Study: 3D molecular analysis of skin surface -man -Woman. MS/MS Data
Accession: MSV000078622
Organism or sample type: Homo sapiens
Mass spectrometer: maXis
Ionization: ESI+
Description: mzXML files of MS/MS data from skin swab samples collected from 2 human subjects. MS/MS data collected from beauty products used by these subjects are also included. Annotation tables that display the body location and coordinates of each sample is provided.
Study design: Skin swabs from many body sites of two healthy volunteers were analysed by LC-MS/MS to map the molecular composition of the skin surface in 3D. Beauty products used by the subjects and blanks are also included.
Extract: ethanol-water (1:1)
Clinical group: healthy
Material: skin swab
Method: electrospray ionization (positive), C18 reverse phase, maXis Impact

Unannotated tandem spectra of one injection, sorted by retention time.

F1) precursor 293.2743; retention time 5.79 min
291.188   3815, 247.196   3894, 172.101   4046, 160.133   10000, 159.116   5954
158.115   3739, 151.109   6413, 121.071   3587, 117.065   3739, 111.078   3739

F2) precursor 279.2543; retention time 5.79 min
277.173   9310, 277.147   7931, 277.110   7069, 259.187   8966, 254.251   8448
229.081   10000, 197.902   7069, 178.966   7586, 175.146   7759, 125.094   8621

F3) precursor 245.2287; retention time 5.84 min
243.080   2101, 217.141   3696, 215.105   2898, 203.121   2395, 201.140   2142
200.137   3696, 199.133   10000, 189.130   2354, 171.136   2101, 125.093   4033

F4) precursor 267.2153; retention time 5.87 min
251.200   9352, 221.152   7826, 177.004   5654, 165.094   7178, 144.989   10000
123.085   8698, 99.120   9352

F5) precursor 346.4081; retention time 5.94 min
344.309   4643, 328.318   10000, 318.133   3715, 317.228   3785, 315.144   4788
307.228   3500, 307.200   3570, 301.192   4571, 298.312   3785, 275.886   3715

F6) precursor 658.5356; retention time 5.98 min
656.388   5715, 655.900   4373, 655.386   3884, 655.243   3036, 467.307   2947
467.085   2678, 430.933   2633, 332.191   2767, 239.153   2767, 227.199   10000

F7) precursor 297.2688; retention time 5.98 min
295.083   7778, 277.213   9258, 255.987   7590, 248.926   9812, 220.976   7778
167.141   8332, 154.042   10000, 143.105   9629, 142.125   8515, 123.121   7407

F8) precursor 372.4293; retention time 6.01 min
370.338   3567, 354.335   5732, 338.342   3376, 336.324   10000, 295.322   2930
282.276   8662, 268.265   3250, 255.234   2993, 194.077   3250, 77.967   3120

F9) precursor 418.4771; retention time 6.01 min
416.287   7271, 416.174   9815, 400.249   7091, 397.177   8001, 357.136   7636
356.279   8001, 351.178   8001, 269.292   10000, 225.167   7456, 119.089   9455

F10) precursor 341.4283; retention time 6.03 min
339.177   10000, 326.277   7344, 296.315   6330, 286.161   6074, 260.062   7088
240.228   7847, 223.198   5949, 197.807   6205, 197.060   5823, 109.099   5949

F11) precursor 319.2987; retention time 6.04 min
317.324   10000, 317.207   5998, 306.674   5057, 299.313   5765, 295.261   6350
271.154   6350, 268.121   6350, 229.078   5294, 184.868   6235, 179.155   5057

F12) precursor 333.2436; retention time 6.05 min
333.240   2996, 331.192   2673, 313.176   3154, 305.104   3315, 273.107   2512
253.212   10000, 241.188   2246, 218.901   2300, 159.042   2354, 131.002   2300

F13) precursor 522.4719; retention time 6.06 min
520.291   2659, 519.967   2659, 371.329   2433, 339.278   3154, 298.277   2612
261.093   2388, 222.977   3108, 184.070   10000, 145.102   2343, 126.993   2522

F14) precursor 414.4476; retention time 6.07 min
375.184   5201, 369.172   6003, 357.139   5102, 355.151   5399, 338.869   5201
334.167   6100, 331.172   5602, 295.260   10000, 125.078   5602, 94.074   5102

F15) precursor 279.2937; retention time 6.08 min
259.209   9431, 213.927   9055, 195.137   10000, 183.146   10000, 165.078   8675
151.151   9808, 140.078   8110, 123.118   9615, 121.027   8863, 109.100   8110

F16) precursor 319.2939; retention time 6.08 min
317.327   4799, 317.295   5467, 317.086   5730, 303.170   7068, 301.216   10000
299.271   5730, 221.153   5467, 212.095   4933, 160.130   8534, 106.083   5730

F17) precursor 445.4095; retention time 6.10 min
443.182   10000, 442.368   5297, 390.962   6118, 388.691   5646, 387.123   5297
357.155   5764, 340.858   5177, 195.986   6000, 105.069   6000, 94.103   6118

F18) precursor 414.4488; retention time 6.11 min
412.345   9343, 379.301   9507, 370.742   8686, 358.167   7865, 311.157   8522
295.265   8194, 227.139   10000, 207.139   7378, 185.139   9015, 121.102   8194

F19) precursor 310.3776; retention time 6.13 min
282.089   7081, 280.302   10000, 264.138   7220, 263.201   8054, 261.078   6108
207.137   6247, 181.087   6386, 176.899   6108, 135.973   6108, 135.121   5969

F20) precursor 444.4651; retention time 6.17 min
438.694   8035, 424.751   7378, 397.205   9513, 356.351   8360, 321.168   7541
265.223   10000, 243.171   8360, 219.105   7541, 146.091   9343, 133.106   8855

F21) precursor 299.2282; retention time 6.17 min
283.223   9334, 281.054   10000, 265.249   5666, 255.220   6503, 220.152   9667
217.195   9334, 192.009   6336, 184.085   7169, 158.045   5836, 154.087   5836

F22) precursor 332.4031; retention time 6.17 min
313.173   6543, 279.239   5804, 275.203   6669, 271.226   10000, 234.971   7037
213.140   7408, 195.135   5555, 142.933   6175, 119.087   9755, 110.980   5681

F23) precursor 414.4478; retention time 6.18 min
412.336   3976, 406.736   3193, 391.723   3193, 371.151   3072, 370.689   3614
363.024   2952, 296.257   5482, 295.261   10000, 270.116   3133, 94.918   3072

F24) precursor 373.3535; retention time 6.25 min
371.198   8280, 353.195   9222, 333.164   7346, 332.728   8280, 320.857   7187
317.062   9377, 310.312   7346, 247.209   7346, 190.007   8592, 149.062   10000

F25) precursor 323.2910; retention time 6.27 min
321.240   10000, 261.190   5095, 226.088   5000, 217.124   6920, 193.122   4902
165.086   5190, 159.992   4135, 151.115   4518, 139.147   5190, 122.101   4423

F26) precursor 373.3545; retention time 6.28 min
318.183   7500, 250.946   10000, 217.200   7972, 206.914   9692, 187.023   7813
163.073   9379, 153.105   9066, 149.014   8285, 139.152   9846, 121.043   9066

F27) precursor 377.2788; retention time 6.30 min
349.722   1569, 333.140   2026, 319.235   1666, 317.165   1699, 301.179   1830
298.242   4084, 297.239   10000, 291.182   1765, 237.172   1503, 177.116   1635

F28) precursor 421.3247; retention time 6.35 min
411.220   3668, 343.705   3812, 342.260   4030, 341.266   10000, 303.144   3527
264.019   3812, 255.103   4678, 192.970   4174, 151.110   3309, 132.085   4822

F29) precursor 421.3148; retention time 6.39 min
419.750   481, 399.712   463, 387.677   561, 382.238   428, 343.271   632
342.274   1122, 341.312   472, 341.265   10000, 299.293   445, 289.243   401

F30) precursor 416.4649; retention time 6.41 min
414.355   2413, 414.209   928, 355.297   894, 299.279   1502, 298.284   1855
297.276   10000, 280.141   894, 177.105   911, 133.076   844, 95.087   860
